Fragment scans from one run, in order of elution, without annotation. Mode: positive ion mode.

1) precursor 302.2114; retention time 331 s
peak_mz   rel. int.
-------------------
146.0957  17
177.1278  7
242.0804  7
242.1214  7
256.1006  5
256.1349  9
270.1840  10
284.0897  8
284.1352  9
284.1648  9
290.0147  6
302.2103  999

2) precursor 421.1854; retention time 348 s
peak_mz   rel. int.
-------------------
109.0650  44
161.0965  43
205.0863  48
215.1073  52
227.1070  43
229.1233  51
241.1233  47
259.1304  59
269.1177  44
271.1320  59
283.1325  61
297.1492  75
301.1458  60
311.1647  43
315.1239  53
315.1595  88
325.1443  62
329.1363  65
329.1754  44
339.1588  70
343.1182  50
343.1537  107
347.1500  56
357.1703  98
359.1831  51
361.1687  73
371.1481  56
375.1812  55
377.1555  68
377.1938  49
385.1621  64
389.1177  91
389.1588  95
403.1763  150
403.2112  45
421.1868  999

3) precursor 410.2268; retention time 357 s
peak_mz   rel. int.
-------------------
154.0857  14
164.1069  5
236.1643  8
310.1743  7
372.2520  7
392.2143  6
410.2265  999

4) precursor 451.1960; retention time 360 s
peak_mz   rel. int.
-------------------
125.0590  50
135.0793  48
147.0799  51
149.0948  48
161.0953  44
175.1105  53
191.1059  60
193.0848  43
203.1051  46
205.0844  42
217.0834  43
295.1314  48
299.1260  60
313.1042  51
313.1407  71
327.1565  71
331.1514  58
341.1356  64
345.1297  47
355.1515  66
359.1458  56
373.1261  52
373.1643  71
376.2453  94
377.1561  44
377.2484  68
387.1773  59
389.1928  57
391.1778  81
407.1610  84
415.1731  48
419.1235  88
419.1755  80
433.1410  54
433.1846  87
451.1912  999

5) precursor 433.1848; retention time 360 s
peak_mz   rel. int.
-------------------
135.0800  38
159.1162  33
189.0908  32
229.1224  37
267.1382  40
281.1523  38
285.1109  37
287.1266  32
295.1318  33
309.1487  44
313.1430  42
323.1257  41
323.1637  37
327.1218  41
327.1584  54
337.1413  37
341.1369  45
341.1739  38
345.1323  40
351.1934  34
355.1535  62
355.1898  36
369.1677  52
369.2051  32
371.1824  46
373.1649  49
383.1484  43
387.1789  62
389.1552  43
389.1932  38
397.1994  34
401.1181  35
401.1591  56
415.1699  110
415.2186  56
433.1891  999

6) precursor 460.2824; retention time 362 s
peak_mz   rel. int.
-------------------
98.0958   22
107.0845  7
116.9456  7
123.0800  9
133.0850  10
135.0799  6
149.0583  9
163.0739  7
169.0480  8
205.1226  8
210.1487  8
254.2108  143
382.1660  7
382.2041  7
386.2446  8
391.2708  11
392.2805  31
400.1338  6
400.1790  12
406.2941  586
410.2868  26
416.2085  7
424.3047  224
428.1724  15
442.1859  10
460.2810  999

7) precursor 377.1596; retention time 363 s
peak_mz   rel. int.
-------------------
189.0896  30
215.1060  35
225.1264  31
229.1206  42
239.1057  37
243.1003  29
253.1221  40
255.1362  28
257.1157  52
257.1532  36
267.1378  38
271.1324  75
271.1664  33
285.1117  45
285.1459  54
289.1422  33
299.1262  73
299.1623  52
303.1219  47
313.1465  54
313.1755  55
315.1556  30
317.1374  89
317.1729  44
327.1207  42
327.1571  31
331.1530  96
331.1888  55
333.1667  39
341.1356  44
341.1727  51
345.1313  81
345.2159  49
359.1516  105
359.1810  101
377.1549  999

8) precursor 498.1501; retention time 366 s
peak_mz   rel. int.
-------------------
217.1656  11
218.1896  43
228.1744  19
229.1818  103
242.1900  25
270.2207  40
271.2287  999
272.2344  66
285.2076  13
299.2218  16
303.2184  130
328.1904  27
329.1976  84
337.1733  25
342.2050  42
370.2366  11
371.2446  71
498.1544  47

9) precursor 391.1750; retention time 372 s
peak_mz   rel. int.
-------------------
149.0232  66
175.0982  37
203.0918  36
215.1063  35
241.1215  35
253.1235  46
257.1160  50
257.1527  36
267.1367  41
271.1318  52
281.1529  34
285.1477  73
295.1324  38
299.1294  59
299.1627  54
303.1585  51
313.1426  97
317.1101  34
317.1418  49
327.1573  72
327.1942  45
329.1732  50
331.1179  46
331.1541  83
341.1370  45
345.1680  88
345.2064  45
347.1537  44
347.1808  46
355.1547  48
355.1867  50
359.1129  53
359.1469  77
373.1621  123
373.2002  64
391.1711  999

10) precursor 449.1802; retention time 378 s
peak_mz   rel. int.
-------------------
175.1442  61
181.0850  24
189.0902  25
203.1045  23
231.1354  30
233.1154  25
243.1369  26
253.1200  28
271.1317  24
281.1512  25
283.1320  29
301.1416  28
311.1615  27
317.1372  26
325.1444  41
329.1364  27
333.1312  25
343.1527  38
353.1358  26
353.1728  32
357.1332  33
371.1469  46
371.1843  36
385.1995  26
387.1736  25
389.1557  45
403.1725  31
405.1484  24
405.1895  44
413.1924  27
417.1497  58
417.1909  25
430.3103  35
431.1607  61
431.2048  38
449.1760  999

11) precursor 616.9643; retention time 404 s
peak_mz   rel. int.
-------------------
69.0695   28
86.0959   172
89.0229   15
104.0337  21
132.0287  60
144.0287  48
150.0393  62
154.0856  18
156.1016  46
162.0388  17
172.0963  43
200.0912  642
201.0948  23
218.1018  52
245.1123  19
245.9529  177
372.8569  999
373.8597  24
389.8833  168
457.9454  56
599.3752  16
616.9633  16

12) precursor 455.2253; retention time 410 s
peak_mz   rel. int.
-------------------
119.0847  11
121.0642  10
127.0381  9
135.0795  11
137.0600  11
143.1174  12
147.0798  11
149.0955  10
159.1163  9
161.0955  11
173.0962  9
177.0901  12
179.1064  9
189.1113  22
211.0936  226
213.1265  10
225.0908  10
229.1229  10
231.1364  11
241.1220  10
245.1372  53
253.1225  9
267.1196  242
295.1317  9
295.1689  9
359.1945  9
391.1879  12
395.1820  12
409.1972  10
409.2381  9
411.2122  10
419.1675  10
423.1488  18
437.1913  13
437.2279  12
455.2263  999

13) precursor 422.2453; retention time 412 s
peak_mz   rel. int.
-------------------
52.9468   21
98.9512   25
99.1114   24
101.9325  27
146.0919  43
162.0705  23
167.0575  25
279.1175  28
324.3753  26
354.2411  45
390.2179  999
422.2474  213

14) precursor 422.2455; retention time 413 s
peak_mz   rel. int.
-------------------
354.2417  33
390.2183  999
391.2216  247
422.2448  255

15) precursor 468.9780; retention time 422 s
peak_mz   rel. int.
-------------------
169.0128  53
174.0671  114
175.0748  50
176.0783  5
186.0155  17
300.9711  12
324.0623  6
326.9506  12
327.0493  5
342.0723  10
468.9767  999

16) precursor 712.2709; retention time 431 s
peak_mz   rel. int.
-------------------
56.0576   39
70.9770   37
76.9382   39
95.0476   52
110.0958  54
111.0795  43
133.9040  38
153.1281  44
156.1025  75
161.0953  82
166.8124  40
171.8095  41
177.9504  38
184.0728  69
193.1028  42
201.8725  38
257.1906  40
257.7487  49
403.0948  41
426.2620  41
468.4795  49
479.7089  46
480.9758  39
486.4811  42
548.3333  191
566.3438  191
584.3576  171
654.6898  39
676.2434  160
694.2597  261
694.4069  50
712.2637  999

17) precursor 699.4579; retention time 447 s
peak_mz   rel. int.
-------------------
51.9379   62
77.9399   72
116.9993  76
129.8434  67
189.1265  76
270.7440  64
316.8064  103
405.2259  68
619.4037  72
699.4594  999

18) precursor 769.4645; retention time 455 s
peak_mz   rel. int.
-------------------
54.0745   13
55.0548   12
68.0087   11
86.9756   11
92.9064   12
94.1193   14
155.0164  14
208.9203  13
271.1757  13
335.0692  13
372.3260  13
545.4437  12
546.1526  13
674.4228  60
691.4323  75
692.4327  243
693.4271  31
709.4390  290
710.4427  803
711.4456  132
727.0155  15
751.4474  51
752.4500  111
753.4404  31
769.4606  999

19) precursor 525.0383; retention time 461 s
peak_mz   rel. int.
-------------------
95.0490   9
101.0728  9
107.0856  11
125.0956  11
135.0416  16
138.1228  9
151.0746  15
153.0912  15
171.1017  18
189.1117  34
195.1174  11
216.0391  24
216.8036  9
227.1283  14
229.1833  24
230.1866  26
245.1384  24
257.9083  9
419.7652  9
447.1649  10
481.2105  15
493.2272  10
507.2355  11
525.0369  999

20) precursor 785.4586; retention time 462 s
peak_mz   rel. int.
-------------------
56.0651   64
82.0514   64
101.9181  60
113.0540  78
113.9833  70
152.0188  62
154.9075  63
157.1039  62
159.1174  61
184.0730  75
186.1332  58
248.0983  64
299.2992  58
408.1494  75
529.3482  135
607.4709  72
689.4089  175
704.6110  97
707.4266  377
725.4359  881
767.4305  114
785.4598  999

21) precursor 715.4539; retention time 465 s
peak_mz   rel. int.
-------------------
56.9133   33
74.0940   34
75.8917   33
95.8692   47
108.1072  37
119.0856  40
126.1394  39
141.9052  34
193.8956  36
255.9967  43
271.1356  41
271.1677  43
405.3240  36
431.2102  43
572.0455  36
679.4221  64
697.2295  58
697.4349  330
715.4519  999

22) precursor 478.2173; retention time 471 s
peak_mz   rel. int.
-------------------
112.1116  999
238.2159  81
332.2945  52
350.3042  510
478.2129  184

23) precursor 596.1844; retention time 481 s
peak_mz   rel. int.
-------------------
62.0597   94
81.0696   18
85.1008   28
91.9322   18
95.0849   33
97.1010   19
109.1006  33
113.0955  25
119.0849  20
121.1005  31
133.1007  26
137.1319  33
142.0255  27
149.1315  21
151.1471  19
155.0098  96
173.0209  39
183.1163  21
184.0723  31
198.0520  18
216.0620  49
217.1939  125
235.2046  247
253.2143  18
271.2254  71
278.2469  81
296.2576  33
309.2412  999
311.0217  26
327.2516  285
389.2046  33
432.2477  39
450.2598  20
455.1620  43
552.8717  18
568.0575  18

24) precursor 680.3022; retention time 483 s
peak_mz   rel. int.
-------------------
67.9441   44
92.8599   40
106.1257  43
107.0142  42
107.9796  38
122.1259  40
140.0614  42
156.1008  236
167.1450  38
196.1320  73
204.2448  38
208.1689  149
210.1442  35
236.1627  41
262.2738  36
280.1895  83
282.2056  702
292.1891  37
310.1999  299
322.2370  302
364.0778  60
438.1117  538
442.3264  133
460.3405  211
478.3512  213
503.5945  40
516.3652  568
534.3762  999
552.3878  891
644.2732  68
662.2795  96
680.2982  363

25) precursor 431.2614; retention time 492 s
peak_mz   rel. int.
-------------------
95.0483   15
95.0849   17
109.0637  15
109.1006  27
123.0797  15
137.0953  15
145.1000  16
149.0949  15
151.0747  19
161.1311  19
177.0898  15
185.0949  16
189.0903  22
191.1063  15
201.0902  16
203.1048  18
213.1254  16
229.1213  22
243.1366  18
285.1472  15
325.1763  19
335.1627  15
339.1562  23
339.1932  23
353.1732  27
353.2097  18
357.1670  18
371.1823  35
371.2209  15
381.1658  16
387.2111  15
399.1379  19
399.1778  33
413.1903  18
413.2292  27
431.2567  999

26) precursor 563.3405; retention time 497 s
peak_mz   rel. int.
-------------------
60.9634   425
81.0702   613
83.0490   507
99.0442   438
107.0855  829
121.1011  754
139.0757  758
165.1284  518
169.1002  447
221.1141  520
257.9499  540
311.1667  515
331.1908  482
519.2665  865
527.3083  692
545.2318  999
551.5931  587

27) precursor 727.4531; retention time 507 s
peak_mz   rel. int.
-------------------
64.9858   18
87.9293   17
114.0934  13
123.9882  14
139.8651  15
143.8190  17
184.0727  40
244.9261  15
278.2008  17
329.8672  15
357.2522  22
387.2612  32
405.2681  33
410.3037  15
440.2967  15
471.0744  16
513.3361  25
533.6937  16
599.8792  16
615.3045  16
648.1916  16
659.4044  71
677.4147  269
695.4244  999
696.4250  21
701.4351  15
709.4327  44
727.4546  517

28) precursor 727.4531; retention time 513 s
peak_mz   rel. int.
-------------------
73.8970   15
121.1007  14
135.0805  21
139.0267  12
161.0960  13
163.1124  22
165.0900  15
169.0851  14
176.0169  20
184.0726  73
199.1126  12
228.2683  16
231.0595  13
251.1277  14
271.9248  12
387.2630  35
389.7051  13
404.7548  14
405.2705  77
441.2633  12
470.7048  15
482.0318  13
512.3329  15
513.3369  47
531.3477  15
557.9201  12
575.7916  14
611.7247  13
659.3998  37
677.4145  205
695.4244  999
696.4249  15
709.4305  25
727.4532  290

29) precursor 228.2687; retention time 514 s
peak_mz   rel. int.
-------------------
71.0852   6
228.2677  999

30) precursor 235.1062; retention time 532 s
peak_mz   rel. int.
-------------------
111.0533  224
151.0387  549
152.0419  26
235.1057  999

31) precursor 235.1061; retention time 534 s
peak_mz   rel. int.
-------------------
111.0532  170
151.0385  456
235.1055  999

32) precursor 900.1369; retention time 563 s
peak_mz   rel. int.
-------------------
104.1066  22
132.1015  85
184.0730  35
190.1066  75
192.1225  24
248.1500  18
264.1438  36
320.1695  66
339.1512  12
360.2017  48
374.2176  21
387.2255  30
400.2314  105
424.2339  15
426.2495  28
438.2456  12
440.2623  39
462.2248  12
466.2755  24
478.2827  23
480.2931  21
494.3093  71
504.2911  16
507.3141  12
508.3237  12
520.3257  28
572.3563  999
573.3624  78
574.3716  872
575.3755  42
576.3867  92
608.3330  105
610.3488  72
700.2739  24
736.2445  122
738.2577  61

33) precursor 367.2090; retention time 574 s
peak_mz   rel. int.
-------------------
51.0517   335
69.8892   316
84.9241   333
95.0488   369
95.0846   596
96.0854   344
109.1001  811
120.9760  383
135.0798  351
135.1159  586
137.0959  365
147.1159  768
149.9905  366
157.0988  343
159.0807  374
159.1160  579
171.1170  366
199.1101  731
203.1045  332
213.1642  326
214.2071  576
215.1052  354
235.1478  404
247.1324  516
293.1513  725
307.1686  910
307.2024  999
308.3522  372
326.0006  379
338.1099  366
349.1784  478
349.2138  945
354.1213  332
359.9969  667

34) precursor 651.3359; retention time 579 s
peak_mz   rel. int.
-------------------
123.0800  23
125.0956  27
141.0905  14
153.0904  12
184.0728  35
187.0959  16
203.1272  58
209.0778  399
210.0813  32
225.1093  87
249.1090  20
265.1398  13
427.2314  37
443.2617  39
449.2133  999
450.2166  211
465.2444  774
466.2477  164
651.3329  801

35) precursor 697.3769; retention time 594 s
peak_mz   rel. int.
-------------------
78.0561   36
97.1015   44
105.0515  33
107.8534  30
109.0647  39
119.0845  32
125.0960  56
125.1466  34
131.1272  32
184.0726  64
189.1126  38
203.1288  60
225.1096  168
241.1045  76
255.1199  161
413.2181  31
420.4164  34
427.1917  37
434.7169  35
443.2674  45
465.2435  439
479.2628  171
481.2349  238
493.2680  46
495.2546  999
507.4526  33
609.3834  32
697.3720  934

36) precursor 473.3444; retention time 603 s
peak_mz   rel. int.
-------------------
473.2858  249
473.3419  999

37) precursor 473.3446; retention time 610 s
peak_mz   rel. int.
-------------------
472.3278  6
473.2834  185
473.3420  999

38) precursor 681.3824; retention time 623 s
peak_mz   rel. int.
-------------------
61.9791   16
84.9421   18
125.0953  47
139.1119  17
142.8321  16
153.0907  16
160.0663  18
189.1108  24
203.1268  79
206.8361  16
211.0935  48
217.1424  39
225.1091  231
226.1123  28
239.1248  106
253.1397  47
301.0206  16
359.8186  17
405.4273  18
429.2493  24
443.2588  38
444.2539  17
444.9082  19
451.2278  245
452.2327  63
457.2795  79
458.2790  17
465.2439  489
466.2476  179
479.2598  999
480.2632  406
481.2736  29
493.2757  181
494.2787  87
553.7210  18
681.3798  520

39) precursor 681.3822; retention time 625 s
peak_mz   rel. int.
-------------------
53.0272   41
115.0870  43
119.0858  39
120.9831  36
135.1172  42
165.0917  38
178.0431  39
178.0581  39
184.0724  208
185.0776  41
189.1101  72
189.1248  37
203.1276  62
211.0954  83
225.1091  156
239.1262  54
253.1407  74
261.7929  42
280.2745  40
280.3016  38
297.2776  71
309.2767  78
310.2842  59
410.9248  44
437.2147  125
451.2285  456
457.2788  83
465.2419  195
479.2582  750
493.2749  555
505.1547  41
507.2912  180
581.1697  38
620.0485  43
674.2716  44
681.3769  999

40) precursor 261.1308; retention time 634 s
peak_mz   rel. int.
-------------------
260.0575  8
261.0698  223
261.1297  999
261.1826  114
261.2198  104

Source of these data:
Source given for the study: environmental samples
Instrument: LTQ Orbitrap Elite
Study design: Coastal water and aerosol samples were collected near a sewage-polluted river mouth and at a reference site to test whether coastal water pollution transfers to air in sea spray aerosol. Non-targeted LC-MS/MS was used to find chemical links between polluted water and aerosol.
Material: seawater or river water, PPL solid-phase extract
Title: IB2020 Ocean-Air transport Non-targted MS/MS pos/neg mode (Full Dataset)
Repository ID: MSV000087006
